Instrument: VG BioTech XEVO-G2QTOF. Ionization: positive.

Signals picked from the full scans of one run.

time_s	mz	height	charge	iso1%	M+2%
377	329.247	1.2e3	1	20	-
377	709.380	5.8e2	-	-	-
377	158.958	5.7e2	-	-	-
378	411.326	6.7e2	-	-	-
378	363.127	1.0e3	-	-	-
378	547.201	9.1e2	-	-	-
378	423.293	1.2e3	-	-	-
378	550.220	6.4e2	-	-	-
378	551.227	1.0e3	-	-	-
378	329.250	7.5e2	-	-	-
379	567.226	1.0e3	-	-	-
379	423.289	1.2e3	-	-	-
379	505.189	1.4e3	1	33	-
379	535.234	1.0e3	-	-	-
379	455.274	5.6e2	-	-	-
379	423.294	8.6e2	1	39	-
379	535.243	8.5e2	-	-	-
380	549.211	1.3e3	-	-	-
380	505.191	7.5e2	-	-	-
380	551.238	6.8e2	-	-	-
380	112.017	7.6e2	-	-	-
380	435.251	5.8e2	-	-	-
380	534.343	1.2e3	1	42	-
381	978.563	8.6e2	1	29	-
381	471.276	1.8e3	-	-	-
381	551.230	9.0e2	-	-	-
381	506.304	7.4e2	-	-	-
381	977.564	1.6e3	-	-	-
381	426.309	1.2e3	-	-	-
381	506.310	1.2e3	-	-	-
381	532.334	5.7e2	-	-	-
382	532.324	5.6e2	-	-	-
382	443.318	6.9e2	-	-	-
382	978.550	6.6e2	-	-	-
382	454.267	7.7e2	-	-	-
382	443.312	5.6e2	-	-	-
382	267.173	1.5e3	1	22	-
382	613.302	1.3e3	-	-	-
384	287.239	5.9e2	-	-	-
384	434.239	5.6e2	-	-	-
384	283.169	1.3e3	-	-	-
384	267.179	7.6e2	-	-	-
384	433.236	1.8e3	-	-	-
384	516.221	8.5e2	-	-	-
384	505.299	7.8e2	1	32	-
384	452.256	1.1e3	-	-	-
384	285.184	8.9e2	-	-	-
384	613.310	6.1e2	-	-	-
385	532.328	1.2e3	-	-	-
385	525.226	8.9e2	1	24	-
385	269.224	9.4e2	-	-	-
385	287.241	8.7e2	-	-	-
386	709.378	5.7e2	-	-	-
386	287.237	1.1e3	-	-	-
386	423.287	7.0e2	-	-	-
386	407.293	6.6e2	-	-	-
386	443.316	9.0e2	-	-	-
387	516.217	6.9e2	-	-	-
387	423.289	8.4e2	-	-	-
387	451.245	8.5e2	-	-	-
387	405.278	5.8e2	-	-	-
387	504.293	5.6e2	-	-	-
388	287.233	6.8e2	-	-	-
389	440.288	1.7e3	-	-	-
389	705.341	7.9e2	-	-	-
389	457.291	1.2e3	-	-	-
389	765.374	5.7e2	-	-	-
389	457.297	1.3e3	1	26	13
389	269.227	6.6e2	-	-	-
390	267.166	8.1e2	-	-	-
390	269.223	6.0e2	-	-	-
390	751.387	9.3e2	-	-	-
390	443.323	5.9e2	-	-	-
391	691.366	8.9e2	-	-	-
391	311.201	7.4e2	-	-	-
391	426.314	7.1e2	-	-	-
391	267.174	1.9e3	1	27	-
391	171.101	1.2e3	-	-	-
391	443.314	9.1e2	-	-	-
391	471.280	1.5e3	1	15	-
391	471.273	1.5e3	-	-	-
391	534.343	5.8e2	-	-	-
391	417.242	6.7e2	-	-	-
392	454.264	6.0e2	-	-	-
392	454.268	6.2e2	-	-	-
392	267.171	1.0e3	-	-	-
393	283.168	8.9e2	1	18	-
393	158.961	7.9e2	-	-	-
396	453.268	7.8e2	1	36	-
396	451.242	6.6e2	-	-	-
396	453.263	8.4e2	-	-	-
396	469.252	5.9e2	-	-	-
396	112.017	8.3e2	-	-	-
397	465.229	5.8e2	-	-	-
397	527.188	5.8e2	1	49	-
398	451.237	6.5e2	-	-	-
398	267.174	7.4e2	1	27	-
398	527.195	6.4e2	-	-	-
398	283.169	6.9e2	-	-	-
398	451.247	9.6e2	1	46	-
398	453.262	6.3e2	-	-	-
399	259.201	5.7e2	-	-	-
400	609.265	6.0e2	1	38	-
400	533.221	8.8e2	-	-	-
400	435.257	6.3e2	-	-	-
400	551.231	1.1e3	-	-	-
400	609.259	6.5e2	-	-	-
400	287.238	6.6e2	-	-	-
401	269.226	5.6e2	-	-	-
401	787.342	1.1e3	-	-	-
401	609.271	6.5e2	-	-	-
401	487.278	1.2e3	-	-	-
401	532.327	8.9e2	1	28	-
402	469.260	6.2e2	-	-	-
402	777.326	1.1e3	-	-	-
402	125.095	6.3e2	-	-	-
402	504.295	1.4e3	-	-	-
402	387.266	8.4e2	-	-	-
402	819.435	6.9e2	-	-	-
402	752.393	6.4e2	-	-	-
402	833.448	5.7e2	-	-	-
402	752.376	5.7e2	-	-	-
402	776.847	5.7e2	-	-	-
402	671.343	1.3e3	1	45	17
402	265.159	1.0e3	-	-	-
402	795.436	9.5e2	-	-	-
402	789.331	5.8e2	1	45	-
402	777.833	1.0e3	-	-	-
402	776.330	7.7e2	-	-	-
402	768.351	7.5e2	-	-	-
402	290.085	6.1e2	-	-	-
402	127.039	5.9e2	-	-	-
402	170.089	5.8e2	-	-	-
403	273.221	1.9e3	1	26	-
403	768.406	9.0e2	-	-	-
403	810.426	6.0e2	-	-	-
403	387.271	9.8e2	1	28	-
403	504.286	8.3e2	-	-	-
403	768.340	6.0e2	-	-	-
403	483.315	7.7e2	-	-	-
403	487.269	1.8e3	-	-	-
403	778.328	7.9e2	2	77	-
403	483.299	5.6e2	-	-	-
403	788.331	1.7e3	-	-	-
403	777.335	1.5e3	-	-	-
403	123.079	5.8e2	-	-	-
404	776.832	5.8e2	-	-	-
404	777.326	1.2e3	-	-	-
404	768.353	5.9e2	-	-	-
404	483.307	6.1e2	-	-	-
404	788.337	1.3e3	-	-	-
404	1498.719	6.2e2	-	-	-
405	767.387	1.1e3	-	-	-
405	425.301	7.7e2	-	-	-
405	441.294	8.8e2	-	-	-
407	485.259	8.1e2	1	21	-
407	265.160	1.2e3	-	-	-
407	441.284	5.6e2	-	-	-
407	485.254	1.3e3	-	-	-
407	468.248	1.3e3	-	-	-
407	525.215	1.1e3	-	-	-
407	453.275	5.8e2	-	-	-
408	469.255	1.8e3	-	-	-
408	441.307	1.2e3	-	-	-
408	525.227	6.2e2	-	-	-
408	112.017	7.5e2	-	-	-
408	424.293	1.4e3	-	-	-
408	273.226	7.8e2	-	-	-
408	283.171	1.4e3	-	-	-
408	525.207	7.7e2	-	-	-
408	431.232	6.3e2	-	-	-
409	766.409	8.9e2	-	-	-
409	269.190	1.8e3	-	-	-
409	502.278	8.5e2	-	-	-
409	485.250	5.9e2	-	-	-
409	452.252	5.8e2	-	-	-
409	442.308	6.4e2	-	-	-
409	273.222	8.8e2	-	-	-
409	454.278	6.9e2	-	-	-
410	435.254	1.1e3	-	-	-
410	488.301	9.3e2	-	-	-
410	424.301	6.8e2	-	-	-
410	468.246	5.7e2	-	-	-
410	405.281	1.3e3	-	-	-
410	455.282	8.2e2	-	-	-
410	502.283	6.8e2	-	-	-
410	455.275	8.5e2	1	22	-
411	158.960	6.2e2	-	-	-
411	423.289	1.3e3	-	-	-
411	268.178	6.8e2	-	-	-
411	530.314	8.6e2	-	-	-
411	752.403	8.7e2	-	-	-
411	532.317	1.0e3	-	-	-
412	304.122	9.9e2	-	-	-
412	284.610	6.7e2	-	-	-
412	1011.513	1.9e3	-	-	-
412	302.176	1.0e3	-	-	-
412	266.634	6.9e2	2	48	-
412	284.108	1.0e3	-	-	-
412	692.372	1.1e3	-	-	-
